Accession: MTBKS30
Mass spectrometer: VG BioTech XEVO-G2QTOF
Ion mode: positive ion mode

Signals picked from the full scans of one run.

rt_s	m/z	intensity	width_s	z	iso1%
698	722.485	8.1e2	1	1	37
698	635.434	3.7e2	4	-	-
699	810.540	7.4e2	3	-	-
699	855.580	3.6e2	1	-	-
699	354.412	5.3e2	2	-	-
699	723.501	3.8e2	0	-	-
699	766.515	9.0e2	3	-	-
699	612.504	5.5e2	1	-	-
699	898.591	4.7e2	2	1	42
699	182.189	3.5e2	3	-	-
700	568.481	4.9e2	3	-	-
700	809.570	3.7e2	1	-	-
700	722.471	3.6e2	2	-	-
700	289.141	7.0e2	2	-	-
700	545.390	7.4e2	1	-	-
700	354.408	5.9e2	3	1	32
700	612.513	3.6e2	1	-	-
700	897.599	6.8e2	1	1	69
700	413.300	4.4e2	1	-	-
701	254.154	4.5e2	3	-	-
701	678.458	5.9e2	3	-	-
701	365.170	4.2e2	1	-	-
701	234.961	3.7e2	1	-	-
701	897.569	3.6e2	1	-	-
701	811.541	4.5e2	1	-	-
701	854.560	4.2e2	1	-	-
701	854.588	3.8e2	1	-	-
701	700.561	3.5e2	2	-	-
701	589.411	8.0e2	2	-	-
701	367.188	5.3e2	1	-	-
701	722.477	3.5e2	1	-	-
701	897.587	8.0e2	1	-	-
701	722.499	3.8e2	2	-	-
702	335.199	5.5e2	1	-	-
702	353.216	3.7e2	1	-	-
702	501.358	3.9e2	2	-	-
702	854.559	4.8e2	1	-	-
702	365.174	4.0e2	1	-	-
702	111.023	3.5e2	1	-	-
702	419.315	9.6e2	5	-	-
702	633.436	6.8e2	4	-	-
702	207.160	4.7e2	1	-	-
703	367.187	6.3e2	1	-	-
703	124.090	4.0e2	1	-	-
703	429.240	3.6e2	1	-	-
703	721.506	4.3e2	1	-	-
703	254.158	3.8e2	1	-	-
703	809.557	7.1e2	1	1	31
703	722.487	3.7e2	1	-	-
703	744.586	3.5e2	2	-	-
703	421.246	3.5e2	1	-	-
703	171.149	6.5e2	3	-	-
703	399.198	4.0e2	1	-	-
703	153.139	8.1e2	4	-	-
703	335.200	6.4e2	1	-	-
703	810.549	4.2e2	1	1	52
703	853.558	7.1e2	2	-	-
703	349.183	6.0e2	1	-	-
703	353.205	3.9e2	2	-	-
704	853.570	9.3e2	1	-	-
704	677.455	6.8e2	1	-	-
704	124.086	5.9e2	3	-	-
704	351.193	5.4e2	2	-	-
704	854.557	4.1e2	1	-	-
704	545.381	4.2e2	1	-	-
704	457.258	3.7e2	1	-	-
704	677.463	7.8e2	1	1	41
704	354.409	5.7e2	3	-	-
704	897.573	4.1e2	1	-	-
704	353.210	3.9e2	1	-	-
704	501.350	3.6e2	1	-	-
704	429.242	3.7e2	1	-	-
705	677.470	4.7e2	3	-	-
705	421.250	3.6e2	2	-	-
705	254.158	3.7e2	1	-	-
705	365.170	5.3e2	2	-	-
705	233.081	3.6e2	1	-	-
705	677.456	4.8e2	1	-	-
705	589.410	6.3e2	1	-	-
705	897.595	3.7e2	2	-	-
705	104.107	5.4e2	3	-	-
705	367.187	5.8e2	2	-	-
705	381.167	3.8e2	1	-	-
706	349.177	6.9e2	3	-	-
706	141.958	4.7e2	1	-	-
706	240.160	4.1e2	1	-	-
706	853.567	3.5e2	1	1	62
706	457.265	6.0e2	1	-	-
706	254.154	4.3e2	5	-	-
706	207.158	4.0e2	4	-	-
706	419.318	5.9e2	2	-	-
706	353.211	5.0e2	2	-	-
706	367.187	4.9e2	2	-	-
707	809.535	4.0e2	1	-	-
707	853.552	4.0e2	1	-	-
707	234.963	3.5e2	3	-	-
707	236.143	4.0e2	2	-	-
707	589.402	3.7e2	2	-	-
707	365.164	5.9e2	0	-	-
707	233.081	3.9e2	1	-	-
707	367.182	3.6e2	1	-	-
708	457.269	4.9e2	1	-	-
708	363.157	4.9e2	1	-	-
708	104.106	4.9e2	3	-	-
708	335.197	5.3e2	1	-	-
708	289.141	7.6e2	7	1	12
708	240.155	4.4e2	1	-	-
709	351.189	5.0e2	1	-	-
709	349.173	4.6e2	3	1	32
709	367.189	4.4e2	3	-	-
709	251.186	3.7e2	1	-	-
709	457.272	4.5e2	1	-	-
709	171.146	4.7e2	1	-	-
710	637.405	6.9e2	2	-	-
710	354.412	5.8e2	1	-	-
710	421.250	3.6e2	1	-	-
711	351.194	5.1e2	4	-	-
711	182.191	4.9e2	1	-	-
711	254.152	4.5e2	3	-	-
711	354.408	6.6e2	10	-	-
711	335.196	5.8e2	1	-	-
711	236.961	3.7e2	1	-	-
711	349.178	5.6e2	2	-	-
712	233.078	3.8e2	3	-	-
712	236.144	4.7e2	2	-	-
712	814.494	6.5e2	3	-	-
712	367.183	3.5e2	1	-	-
712	335.201	4.8e2	2	-	-
712	637.401	4.6e2	2	-	-
713	349.178	6.2e2	3	-	-
714	254.151	3.6e2	1	-	-
714	228.197	1.0e3	1	-	-
714	130.159	6.8e2	1	-	-
714	266.151	6.1e2	1	-	-
714	289.143	5.6e2	1	1	23
715	335.198	5.9e2	3	-	-
715	349.171	4.3e2	2	1	25
715	146.980	7.2e2	29	-	-
715	266.153	4.0e2	1	-	-
715	289.139	5.3e2	1	-	-
716	335.195	6.9e2	4	-	-
716	429.245	3.8e2	1	-	-
716	926.612	3.7e2	2	-	-
716	354.407	4.1e2	2	-	-
718	171.149	6.4e2	3	-	-
718	219.973	4.0e2	2	-	-
718	207.159	3.7e2	4	-	-
718	969.644	3.5e2	3	-	-
718	236.143	3.9e2	3	-	-
718	339.349	5.8e2	1	-	-
718	354.413	5.5e2	4	-	-
718	236.964	4.3e2	4	-	-
718	89.506	4.2e2	2	-	-
719	882.603	7.0e2	3	-	-
719	367.187	4.4e2	1	1	21
719	926.628	5.8e2	6	1	29
719	926.614	4.1e2	1	-	-
719	705.495	6.8e2	1	-	-
719	207.160	3.5e2	3	-	-
719	882.615	5.3e2	1	-	-
720	750.515	4.0e2	1	-	-
720	111.020	4.8e2	3	-	-
720	728.592	3.9e2	2	-	-
720	794.539	4.8e2	1	-	-
720	182.189	3.5e2	2	-	-
720	684.564	3.9e2	1	-	-
720	883.594	3.6e2	4	-	-
720	750.525	5.2e2	2	-	-
720	816.643	5.1e2	0	-	-
720	367.194	3.5e2	1	-	-
720	684.556	5.2e2	1	1	57
720	234.965	3.5e2	1	-	-
721	882.601	7.0e2	3	-	-
721	354.403	4.1e2	2	-	-
721	706.492	4.5e2	2	-	-
721	772.608	4.3e2	3	-	-
721	234.963	4.5e2	3	-	-
721	367.183	3.5e2	2	-	-
721	925.623	8.8e2	5	-	-
721	794.549	7.2e2	4	-	-
721	171.151	5.2e2	1	-	-
722	354.413	5.3e2	1	-	-
722	351.192	4.3e2	4	-	-
722	661.449	7.0e2	1	-	-
722	254.154	5.4e2	2	-	-
722	684.565	5.5e2	2	-	-
722	926.645	3.8e2	1	-	-
722	662.478	3.6e2	3	-	-
722	684.555	3.9e2	1	-	-
722	838.572	6.9e2	7	-	-
722	104.107	4.5e2	3	-	-
722	662.472	3.8e2	1	-	-
723	289.141	5.8e2	3	-	-
723	926.616	3.9e2	1	1	37
723	335.200	4.6e2	3	-	-
723	838.565	7.0e2	1	-	-
723	640.537	5.7e2	4	-	-
723	234.962	4.4e2	1	-	-
723	706.501	5.0e2	1	-	-
723	349.176	4.9e2	5	-	-
723	793.553	7.5e2	2	-	-
723	640.545	4.5e2	2	-	-
723	284.333	4.2e2	0	-	-
723	363.149	3.6e2	1	-	-
724	705.502	5.6e2	1	-	-
724	485.358	5.2e2	2	-	-
724	793.523	3.7e2	1	-	-
724	617.453	5.6e2	1	1	57
724	838.586	4.2e2	1	-	-
724	793.540	8.3e2	2	-	-
724	529.380	5.5e2	1	-	-
724	236.962	5.6e2	3	-	-
724	254.155	4.0e2	1	-	-
724	335.195	4.0e2	1	-	-
724	617.439	9.8e2	5	-	-
724	728.601	3.5e2	2	-	-
725	881.606	9.5e2	1	-	-
725	529.385	4.9e2	1	-	-
725	837.565	7.8e2	3	-	-
725	351.195	3.7e2	1	-	-
725	925.609	3.6e2	1	-	-
725	289.138	7.0e2	2	1	15
725	661.483	3.7e2	1	-	-
725	234.960	3.5e2	2	-	-
725	354.408	6.5e2	6	-	-
725	207.159	3.7e2	1	-	-
725	749.530	6.1e2	1	-	-
725	596.513	5.2e2	7	1	34
725	662.470	4.0e2	1	-	-
725	234.967	4.3e2	1	-	-
726	596.506	3.9e2	1	-	-
726	349.172	3.6e2	1	-	-
726	367.189	4.4e2	2	-	-
726	661.471	6.4e2	2	-	-
726	837.583	4.7e2	1	-	-
726	529.387	4.3e2	1	1	46
726	365.174	3.9e2	1	-	-
726	335.201	3.7e2	2	-	-
726	881.608	5.2e2	1	-	-
726	793.537	4.4e2	1	-	-
726	684.559	4.2e2	2	-	-
726	529.384	4.2e2	1	-	-
726	573.420	3.7e2	1	-	-
726	749.520	5.1e2	1	-	-
726	183.990	3.4e2	1	-	-
727	573.411	3.9e2	1	-	-
727	881.583	4.0e2	0	-	-
727	110.521	3.8e2	4	-	-
727	338.342	4.5e2	2	1	34
727	617.437	4.5e2	2	-	-
727	794.553	3.5e2	1	-	-
727	349.173	3.5e2	1	-	-
727	182.189	3.5e2	2	1	20
728	427.378	9.7e2	4	-	-
728	207.159	4.0e2	3	-	-
728	236.965	3.7e2	1	-	-
728	837.567	3.5e2	1	-	-
728	153.138	7.7e2	4	-	-
728	254.155	4.5e2	2	-	-
728	130.162	4.9e2	1	-	-
728	354.399	3.8e2	2	-	-
729	351.191	3.5e2	1	-	-
729	183.986	4.3e2	1	-	-
730	138.996	4.3e2	1	-	-
730	289.141	7.2e2	5	-	-
730	427.388	4.0e2	1	1	44
730	254.150	4.5e2	2	-	-
730	338.342	4.2e2	4	-	-
730	367.184	3.7e2	2	-	-
730	354.413	6.3e2	2	-	-
730	335.194	5.1e2	3	-	-
730	427.369	4.5e2	1	-	-
730	219.972	4.0e2	9	-	-
731	354.406	3.9e2	1	-	-
731	338.345	3.6e2	1	-	-
732	234.966	4.2e2	1	-	-
732	180.990	3.5e2	2	-	-
732	89.506	4.1e2	2	-	-
732	138.995	3.4e2	2	-	-
732	354.411	4.6e2	2	-	-
732	236.963	4.5e2	2	-	-
732	219.972	3.9e2	3	-	-
732	367.187	4.1e2	2	-	-
732	234.961	5.0e2	2	-	-
733	466.335	3.5e2	1	-	-
733	254.153	4.3e2	2	-	-
733	349.178	5.4e2	3	-	-
733	233.081	3.5e2	1	-	-
733	184.986	3.7e2	3	-	-
733	354.405	4.2e2	1	-	-
734	242.287	3.6e2	1	-	-
734	124.087	5.9e2	3	-	-
734	89.507	6.5e2	1	-	-
734	236.963	5.4e2	3	-	-
734	351.193	4.4e2	2	-	-
734	289.144	6.5e2	1	-	-
734	183.988	4.3e2	6	-	-
735	254.153	4.6e2	1	-	-
735	365.166	3.6e2	1	-	-
735	354.409	5.8e2	4	-	-
735	351.189	4.2e2	1	-	-
736	367.187	4.7e2	2	-	-
736	183.991	3.6e2	1	-	-
736	335.197	4.5e2	1	-	-
737	234.965	4.4e2	2	-	-
737	112.087	3.9e2	1	-	-
737	153.140	6.4e2	1	-	-
737	349.179	4.8e2	7	-	-
738	236.143	4.4e2	5	-	-
738	207.159	4.5e2	2	-	-
738	236.964	4.2e2	3	-	-
738	236.960	4.0e2	2	-	-
738	289.142	7.4e2	4	-	-
738	183.983	3.6e2	1	-	-
738	335.199	5.8e2	3	-	-
739	153.138	7.0e2	4	-	-
739	354.409	4.9e2	2	-	-
739	254.154	5.0e2	3	-	-
739	367.186	4.9e2	1	-	-
739	365.172	3.8e2	1	-	-
740	335.194	4.0e2	1	-	-
740	289.146	6.0e2	1	-	-
740	234.962	4.7e2	1	-	-
740	219.973	4.1e2	1	-	-
740	171.147	4.2e2	1	-	-
741	110.521	3.7e2	1	-	-
742	335.201	5.0e2	2	-	-
742	183.988	4.2e2	3	-	-
742	289.141	6.9e2	3	-	-
742	236.144	4.2e2	2	-	-
743	365.171	4.2e2	1	-	-
743	153.140	6.3e2	2	-	-
743	207.159	4.6e2	3	-	-
743	354.409	5.2e2	3	-	-
743	171.149	5.6e2	5	-	-
743	349.176	4.7e2	1	1	31
743	351.191	4.0e2	3	-	-
743	254.154	4.7e2	2	-	-
743	89.508	4.1e2	1	-	-
744	219.974	3.9e2	3	-	-
744	289.141	6.4e2	3	-	-
744	153.137	6.2e2	1	-	-
744	354.415	4.4e2	1	1	13
745	234.963	6.1e2	2	-	-
745	182.190	3.5e2	2	-	-
745	335.193	3.8e2	3	-	-
745	254.152	3.5e2	1	-	-
745	354.408	5.9e2	1	1	25
746	138.995	3.6e2	2	-	-
746	153.138	8.0e2	6	-	-
746	335.198	4.2e2	1	-	-
747	184.987	3.6e2	1	-	-
747	354.406	3.4e2	1	-	-
747	349.178	4.1e2	1	-	-
747	354.411	5.2e2	3	-	-
747	236.144	4.7e2	2	-	-
747	171.146	3.9e2	1	-	-
747	366.374	7.2e2	3	-	-
748	367.192	3.5e2	4	-	-
749	234.962	5.4e2	5	-	-
749	183.984	4.1e2	2	-	-
749	536.166	6.2e2	4	-	-
749	89.506	5.3e2	4	-	-
749	207.160	3.8e2	2	-	-
749	559.094	5.4e2	4	1	35
750	183.987	5.3e2	3	-	-
750	536.158	7.5e2	1	-	-
750	111.020	5.3e2	4	-	-
750	538.165	3.4e2	3	1	56
750	363.153	4.1e2	1	-	-
750	351.190	4.0e2	1	-	-
750	207.155	3.7e2	1	-	-
750	236.967	3.6e2	1	-	-
750	558.092	6.3e2	1	-	-
750	354.407	5.2e2	1	-	-
750	367.186	4.0e2	1	-	-
750	242.286	3.9e2	2	-	-
750	171.149	5.9e2	7	-	-
750	234.965	5.0e2	1	-	-
750	254.156	4.7e2	5	-	-
750	365.173	3.8e2	1	-	-
751	236.144	5.6e2	2	-	-
751	231.101	4.3e2	1	-	-
751	349.176	4.6e2	4	-	-
752	138.995	4.1e2	2	-	-
752	289.142	5.6e2	3	-	-
752	110.521	3.5e2	2	-	-
752	236.963	5.8e2	3	-	-
752	351.192	3.9e2	1	-	-
752	335.199	4.3e2	4	-	-
753	111.020	4.5e2	2	-	-
753	207.160	4.1e2	3	-	-
753	236.965	3.9e2	1	-	-
753	284.333	3.6e2	1	-	-
753	349.170	4.0e2	1	-	-
753	559.092	4.2e2	0	-	-
753	354.411	5.1e2	3	-	-
753	335.202	3.5e2	2	-	-
754	234.964	7.3e2	2	-	-
754	184.986	4.5e2	1	-	-
